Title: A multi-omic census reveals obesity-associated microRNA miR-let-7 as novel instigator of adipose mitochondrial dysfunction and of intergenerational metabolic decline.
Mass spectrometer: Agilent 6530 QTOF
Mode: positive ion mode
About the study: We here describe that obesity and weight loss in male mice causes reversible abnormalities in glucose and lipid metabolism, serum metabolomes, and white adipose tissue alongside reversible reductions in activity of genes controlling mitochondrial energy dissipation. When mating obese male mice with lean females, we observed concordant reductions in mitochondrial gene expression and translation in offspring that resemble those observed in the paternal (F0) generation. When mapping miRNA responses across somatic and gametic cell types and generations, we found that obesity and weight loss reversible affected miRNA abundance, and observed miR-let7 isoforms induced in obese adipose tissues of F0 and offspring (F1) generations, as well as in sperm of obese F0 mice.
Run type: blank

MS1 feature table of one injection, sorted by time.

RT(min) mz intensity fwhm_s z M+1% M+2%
6.25 441.209 7.7e2 2 - - -
6.25 208.079 1.3e3 2 - - -
6.25 480.238 1.1e3 4 - - -
6.25 425.217 1.1e3 5 - - -
6.26 495.201 2.1e3 6 - - -
6.26 736.460 9.3e2 4 1 53 -
6.26 483.211 9.3e2 13 - - -
6.26 474.302 9.1e2 5 - - -
6.26 393.240 7.9e2 3 - - -
6.27 263.076 2.7e3 3 - - -
6.27 144.033 8.8e2 9 - - -
6.27 392.225 1.2e3 2 - - -
6.27 280.163 7.8e2 6 - - -
6.28 195.173 3.0e3 2 - - -
6.28 136.053 1.8e3 9 - - -
6.28 295.136 9.9e2 2 - - -
6.28 637.263 7.8e2 9 - - -
6.28 330.335 2.3e3 3 1 25 -
6.28 335.217 1.3e3 14 - - -
6.28 177.161 1.1e3 4 - - -
6.28 484.379 9.7e2 3 - - -
6.28 406.207 9.1e2 4 - - -
6.28 321.234 8.0e2 3 - - -
6.28 423.219 7.9e2 2 - - -
6.29 274.272 1.2e3 20 - - -
6.29 443.299 8.4e2 4 - - -
6.29 143.959 7.9e2 8 - - -
6.29 186.979 7.9e2 4 - - -
6.29 323.182 1.2e3 3 - - -
6.30 558.419 1.8e3 6 - - -
6.30 274.200 1.5e3 4 - - -
6.30 100.184 1.1e3 8 - - -
6.30 279.157 3.6e3 6 - - -
6.30 348.207 1.3e3 2 - - -
6.30 151.107 1.2e3 6 - - -
6.30 167.010 8.2e2 2 - - -
6.32 577.277 1.0e3 3 - - -
6.32 271.188 3.5e3 3 1 23 -
6.32 195.123 1.1e3 12 - - -
6.32 266.230 8.9e2 3 - - -
6.33 249.207 3.2e3 4 - - -
6.33 304.176 3.0e3 2 - - -
6.33 178.122 1.6e3 23 - - -
6.33 113.061 1.1e3 4 - - -
6.33 325.105 8.2e2 2 - - -
6.33 571.245 8.2e2 5 - - -
6.33 690.380 7.6e2 4 - - -
6.33 406.201 1.1e3 5 - - -
6.34 413.260 7.9e2 3 - - -
6.34 172.169 2.5e3 2 - - -
6.34 407.218 1.2e3 7 - - -
6.34 487.178 1.0e3 3 - - -
6.35 156.044 1.2e3 12 - - -
6.35 125.989 8.4e2 7 - - -
6.36 173.079 1.3e3 6 - - -
6.36 305.204 1.0e3 7 - - -
6.37 345.227 2.9e3 2 - - -
6.37 351.209 1.7e3 27 - - -
6.37 217.107 1.4e3 7 - - -
6.37 323.187 9.1e2 3 - - -
6.37 369.229 8.8e2 3 - - -
6.37 346.242 8.6e2 3 - - -
6.37 485.198 8.2e2 6 - - -
6.38 395.256 1.1e3 6 - - -
6.38 319.223 8.8e2 4 - - -
6.38 422.331 8.3e2 3 - - -
6.38 418.275 1.2e3 6 - - -
6.38 263.124 1.2e3 5 - - -
6.38 156.042 1.0e3 19 - - -
6.39 439.210 3.5e3 5 1 27 -
6.39 418.282 1.3e3 4 - - -
6.39 407.224 1.1e3 3 - - -
6.39 458.275 1.0e3 3 - - -
6.39 172.096 9.1e2 5 - - -
6.39 402.357 3.1e3 2 1 27 -
6.39 222.184 3.1e3 2 - - -
6.39 503.150 1.7e3 3 - - -
6.39 482.213 1.6e3 4 - - -
6.39 425.236 1.1e3 2 - - -
6.39 471.180 9.5e2 2 - - -
6.40 223.989 2.2e3 47 - - -
6.40 509.223 9.3e2 5 - - -
6.40 109.076 7.8e2 16 - - -
6.40 337.225 7.8e2 2 - - -
6.40 487.168 2.8e3 7 - - -
6.40 419.531 1.0e3 3 - - -
6.40 107.966 8.4e2 3 - - -
6.41 81.070 1.2e3 3 - - -
6.41 395.251 1.1e3 5 - - -
6.41 311.213 8.5e2 10 - - -
6.41 215.126 7.7e2 4 - - -
6.41 452.202 3.4e3 3 - - -
6.41 227.199 2.8e3 3 - - -
6.41 137.132 2.2e3 4 - - -
6.41 570.418 1.1e3 3 - - -
6.41 501.171 1.0e3 9 1 37 -
6.41 453.211 9.5e2 4 - - -
6.42 493.240 1.8e3 5 1 42 -
6.42 526.391 1.2e3 4 - - -
6.42 794.500 1.1e3 4 - - -
6.42 621.196 1.0e3 3 - - -
6.42 475.130 9.3e2 3 - - -
6.42 144.035 8.4e2 4 - - -
6.43 659.468 8.5e2 6 1 62 -
6.43 482.368 1.8e3 4 - - -
6.43 309.132 1.3e3 5 - - -
6.43 319.228 7.7e2 2 - - -
6.44 443.299 1.3e3 6 1 38 -
6.44 355.252 1.0e3 3 - - -
6.44 399.269 9.9e2 2 - - -
6.44 455.300 9.2e2 4 - - -
6.44 438.342 1.9e3 3 - - -
6.44 394.314 1.5e3 3 - - -
6.44 393.239 1.0e3 7 - - -
6.45 333.202 1.2e3 9 - - -
6.45 293.176 1.0e3 2 - - -
6.45 407.220 9.0e2 8 - - -
6.45 277.178 1.1e3 2 - - -
6.45 361.339 9.0e2 5 - - -
6.46 136.054 1.5e3 22 - - -
6.46 455.309 7.6e2 2 - - -
6.46 140.069 2.8e3 11 - - -
6.46 255.198 1.2e3 2 - - -
6.46 91.506 1.2e3 2 - - -
6.47 319.219 9.6e2 2 - - -
6.48 173.078 1.3e3 4 - - -
6.48 182.976 1.2e3 5 - - -
6.48 635.313 1.0e3 5 - - -
6.48 748.429 8.9e2 4 1 45 -
6.48 859.605 2.7e3 15 - - -
6.48 473.143 1.2e3 5 - - -
6.49 511.100 1.8e3 2 - - -
6.49 335.217 1.7e3 10 - - -
6.49 395.143 8.1e2 4 - - -
6.49 367.197 1.1e3 4 - - -
6.50 337.232 1.6e3 10 - - -
6.50 473.151 1.5e3 3 - - -
6.50 229.271 8.0e2 2 - - -
6.50 324.362 1.2e3 2 - - -
6.51 297.240 1.8e3 6 - - -
6.51 172.097 9.8e2 5 - - -
6.51 304.299 1.0e3 7 - - -
6.52 358.367 1.4e3 3 - - -
6.52 393.236 9.1e2 2 - - -
6.53 503.165 1.8e3 4 - - -
6.53 333.205 1.3e3 9 - - -
6.53 447.341 8.5e2 2 - - -
6.53 507.255 1.5e3 7 - - -
6.53 444.382 1.3e3 2 - - -
6.53 528.371 1.1e3 3 - - -
6.53 229.270 8.9e2 7 - - -
6.53 349.191 8.5e2 7 - - -
6.54 147.078 1.3e3 24 - - -
6.54 449.148 1.3e3 4 - - -
6.54 616.460 1.1e3 6 - - -
6.54 523.235 1.1e3 5 - - -
6.54 311.127 8.4e2 2 - - -
6.54 509.265 8.2e2 4 - - -
6.54 108.079 7.7e2 16 - - -
6.54 521.260 1.4e3 5 - - -
6.54 508.263 1.4e3 5 - - -
6.54 261.132 9.5e2 13 - - -
6.54 288.214 7.7e2 3 - - -
6.55 283.189 2.6e3 2 - - -
6.55 487.171 2.2e3 5 - - -
6.55 340.364 2.0e3 3 - - -
6.55 300.215 1.9e3 2 - - -
6.55 332.327 1.5e3 7 - - -
6.55 924.022 8.8e2 6 - - -
6.55 127.075 8.8e2 2 - - -
6.55 554.271 8.8e2 1 - - -
6.55 145.079 3.1e3 18 - - -
6.55 471.175 2.9e3 3 1 25 -
6.55 559.225 1.6e3 3 - - -
6.55 186.980 9.6e2 10 - - -
6.56 178.123 1.5e3 15 - - -
6.56 457.166 1.3e3 5 - - -
6.56 352.334 1.2e3 4 - - -
6.56 466.214 1.6e3 2 1 34 -
6.56 455.302 1.1e3 3 - - -
6.56 106.087 1.1e3 9 - - -
6.57 309.134 1.3e3 4 - - -
6.57 304.179 8.9e2 2 - - -
6.57 89.508 7.6e2 6 - - -
6.57 195.125 1.4e3 7 - - -
6.57 725.556 1.1e3 9 - - -
6.57 115.079 8.2e2 4 - - -
6.57 924.012 8.1e2 17 - - -
6.57 473.148 7.6e2 4 - - -
6.58 331.223 1.9e3 6 - - -
6.58 158.963 1.6e3 11 - - -
6.58 443.296 1.4e3 3 - - -
6.58 391.275 1.4e3 3 - - -
6.59 191.178 1.6e3 3 - - -
6.59 852.539 1.3e3 4 - - -
6.59 411.243 1.1e3 6 - - -
6.59 172.094 1.1e3 9 - - -
6.59 319.219 1.0e3 3 - - -
6.59 327.203 9.8e2 3 - - -
6.59 705.581 8.5e2 14 - - -
6.59 459.270 8.1e2 8 - - -
6.59 397.256 8.1e2 3 - - -
6.59 144.033 7.8e2 3 - - -
6.60 100.156 2.8e3 39 - - -
6.60 122.092 2.4e3 2 - - -
6.60 288.256 1.8e3 2 - - -
6.60 409.228 1.0e3 3 - - -
6.60 369.240 9.7e2 2 - - -
6.60 447.346 9.1e2 3 - - -
6.61 458.275 1.4e3 6 - - -
6.61 153.126 1.1e3 3 - - -
6.61 455.297 1.1e3 1 - - -
6.61 158.154 1.7e3 30 - - -
6.61 688.403 1.4e3 4 - - -
6.61 806.470 1.2e3 4 1 56 52
6.61 693.353 9.8e2 3 - - -
6.61 135.116 8.5e2 3 - - -
6.61 149.128 7.8e2 2 - - -
6.62 614.445 9.5e2 5 - - -
6.62 544.399 7.9e2 2 - - -
6.63 312.362 2.2e3 2 - - -
6.63 235.132 1.1e3 2 - - -
6.63 173.079 1.1e3 4 - - -
6.63 147.111 9.7e2 8 - - -
6.63 400.372 9.2e2 2 - - -
6.64 457.161 1.5e3 4 - - -
6.64 342.369 1.4e3 2 - - -
6.64 244.190 1.3e3 1 - - -
6.64 325.285 8.5e2 4 - - -
6.64 420.539 8.2e2 3 - - -
6.64 425.296 7.6e2 2 - - -
6.64 458.275 1.5e3 9 - - -
6.64 205.145 1.1e3 7 - - -
6.64 500.377 1.1e3 2 - - -
6.64 304.297 8.7e2 2 - - -
6.65 417.295 9.5e2 9 - - -
6.65 104.038 8.7e2 9 - - -
6.65 308.199 8.3e2 2 - - -
6.65 219.138 3.3e3 2 - - -
6.65 106.085 1.1e3 14 - - -
6.65 271.153 7.9e2 5 - - -
6.66 100.156 2.8e3 3 - - -
6.66 293.183 2.1e3 5 - - -
6.66 297.241 2.0e3 10 - - -
6.66 426.310 9.6e2 2 - - -
6.66 456.332 8.3e2 2 - - -
6.66 333.203 1.6e3 7 - - -
6.66 861.608 1.1e3 22 - - -
6.66 104.959 1.0e3 7 - - -
6.66 459.282 9.4e2 4 - - -
6.66 304.294 8.4e2 2 - - -
6.66 349.188 8.2e2 2 - - -
6.66 339.251 8.1e2 1 - - -
6.67 508.271 1.2e3 4 - - -
6.67 407.213 1.1e3 6 - - -
6.67 379.259 9.3e2 5 - - -
6.67 158.965 1.5e3 9 - - -
6.67 455.302 1.2e3 2 - - -
6.67 127.074 1.0e3 3 - - -
6.67 508.262 9.6e2 3 - - -
6.67 159.027 8.2e2 8 - - -
6.68 521.262 1.6e3 3 1 45 -
6.68 274.273 1.1e3 9 - - -
6.68 386.379 8.9e2 4 - - -
6.68 273.166 7.8e2 17 - - -
6.69 309.132 1.2e3 4 - - -
6.69 413.272 1.0e3 3 - - -
6.69 298.346 8.5e2 4 - - -
6.69 468.418 2.6e3 3 1 42 -
6.69 244.225 1.5e3 2 - - -
6.69 409.230 1.1e3 3 - - -
6.70 191.179 3.3e3 2 1 20 -
6.70 198.186 1.5e3 2 - - -
6.70 725.556 1.4e3 35 1 56 -
6.70 486.428 1.4e3 6 - - -
6.70 205.149 1.3e3 9 - - -
6.70 341.275 1.1e3 3 - - -
6.70 328.243 8.4e2 3 - - -
6.71 223.989 1.3e3 6 - - -
6.71 353.338 8.3e2 9 - - -
6.71 376.307 2.2e3 3 - - -
6.71 263.077 1.8e3 31 - - -
6.71 170.098 1.1e3 1 - - -
6.72 381.262 2.7e3 3 1 24 -
6.72 487.180 1.4e3 8 - - -
6.72 397.244 1.2e3 7 - - -
6.72 321.237 1.2e3 7 - - -
6.72 239.154 1.0e3 5 - - -
6.72 229.272 8.1e2 7 - - -
6.72 335.218 1.6e3 13 - - -
6.72 457.159 1.1e3 7 - - -
6.72 674.507 1.0e3 5 - - -
6.72 413.265 8.6e2 4 - - -
6.72 284.333 7.8e2 5 - - -
6.73 395.256 2.8e3 19 - - -
6.73 586.416 1.2e3 4 - - -
6.73 223.171 1.2e3 4 - - -
6.73 373.258 9.8e2 4 - - -
6.73 173.078 9.4e2 3 - - -
6.73 679.456 8.6e2 3 - - -
6.73 422.323 1.2e3 8 - - -
6.73 910.584 1.2e3 3 - - -
6.74 1034.752 2.0e3 3 1 76 30
6.74 147.078 1.8e3 14 - - -
6.74 746.445 1.5e3 4 1 52 -
6.74 447.338 1.3e3 12 - - -
6.74 367.234 1.1e3 6 - - -
6.74 102.083 8.3e2 12 - - -
6.74 353.342 8.3e2 5 - - -
6.74 330.257 7.9e2 2 - - -
6.74 751.409 7.7e2 3 - - -
6.75 399.356 2.7e3 3 - - -
6.75 864.506 1.4e3 4 - - -
6.75 353.241 1.3e3 2 - - -
6.75 360.339 1.1e3 9 - - -
6.75 331.196 1.9e3 5 - - -
6.75 386.380 1.3e3 2 - - -
6.75 388.392 1.3e3 3 - - -
6.75 144.035 9.3e2 6 - - -
6.75 229.274 8.6e2 2 - - -
6.76 281.245 1.7e3 12 - - -
6.76 321.237 1.5e3 4 - - -
6.76 309.200 1.1e3 4 - - -
6.76 321.242 1.2e3 5 - - -
6.76 415.285 8.9e2 4 - - -
6.76 238.181 8.7e2 2 - - -
6.76 294.179 7.9e2 2 - - -
6.77 340.358 2.1e3 13 - - -
6.77 281.174 1.4e3 2 - - -
6.77 257.304 1.2e3 10 - - -
6.77 150.113 8.6e2 12 - - -
6.78 186.979 1.3e3 8 - - -
6.78 411.249 1.3e3 12 - - -
6.78 211.170 8.0e2 2 - - -
6.78 171.070 7.8e2 3 - - -
6.78 343.285 7.6e2 4 - - -
6.78 351.216 1.5e3 8 - - -
6.78 229.271 1.0e3 3 - - -
6.78 215.124 9.9e2 10 - - -
6.78 172.094 8.7e2 4 - - -
6.79 335.216 1.3e3 5 - - -
6.79 775.551 1.0e3 5 - - -
6.79 405.296 9.9e2 8 - - -
6.79 304.296 9.7e2 4 - - -
6.79 104.037 9.4e2 12 - - -
6.79 131.162 7.6e2 6 - - -
6.80 203.144 1.7e3 2 - - -
6.80 141.959 9.4e2 9 - - -
6.80 159.024 7.8e2 3 - - -
6.80 360.345 1.0e3 3 - - -
6.80 223.990 1.0e3 17 - - -
6.80 309.209 9.3e2 3 - - -
6.80 430.913 8.2e2 11 - - -
6.81 678.458 8.0e2 3 - - -
6.81 294.184 7.7e2 4 - - -
6.81 413.272 8.6e2 3 - - -
6.81 672.489 8.6e2 6 - - -
6.82 116.106 1.1e3 13 - - -
6.82 407.207 1.1e3 6 - - -
6.83 226.952 1.8e3 20 - - -
6.83 136.053 1.2e3 4 - - -
6.83 273.166 1.0e3 4 - - -
6.83 353.248 1.2e3 2 - - -
6.83 543.233 1.0e3 6 - - -
6.83 538.276 9.9e2 5 - - -
6.83 304.177 8.1e2 9 - - -
6.84 458.280 1.6e3 6 - - -
6.84 274.274 1.4e3 9 - - -
6.84 959.975 9.1e2 2 - - -
6.84 333.199 8.7e2 6 - - -
6.84 405.292 8.6e2 2 - - -
6.84 705.583 7.6e2 10 - - -
6.85 426.313 1.0e3 7 - - -
6.85 172.096 9.3e2 7 - - -
6.85 147.112 7.9e2 3 - - -
6.85 343.372 7.7e2 4 - - -
6.85 328.382 1.0e3 13 - - -
6.85 327.193 9.4e2 3 - - -
6.85 309.131 8.3e2 10 - - -
6.86 261.133 1.3e3 3 - - -
6.86 894.486 1.1e3 11 - - -
6.86 255.232 1.0e3 3 - - -
6.86 257.305 9.2e2 4 - - -
6.86 331.207 9.0e2 9 - - -
6.86 429.266 8.8e2 3 - - -
6.86 352.338 2.5e3 23 1 31 19
6.86 104.107 1.9e3 51 - - -
6.86 486.191 1.4e3 4 - - -
6.86 337.235 1.2e3 5 - - -
6.86 411.266 1.1e3 7 - - -
6.86 104.958 7.8e2 17 - - -
6.87 209.156 1.2e3 3 - - -
6.87 263.080 1.2e3 3 - - -
6.87 678.471 8.7e2 3 - - -
6.87 901.434 7.9e2 15 - - -
6.87 100.157 3.3e3 17 - - -
6.87 457.158 1.1e3 3 - - -
6.88 455.308 1.9e3 18 - - -
6.88 922.544 1.8e3 2 1 52 -
6.88 257.301 1.4e3 5 - - -
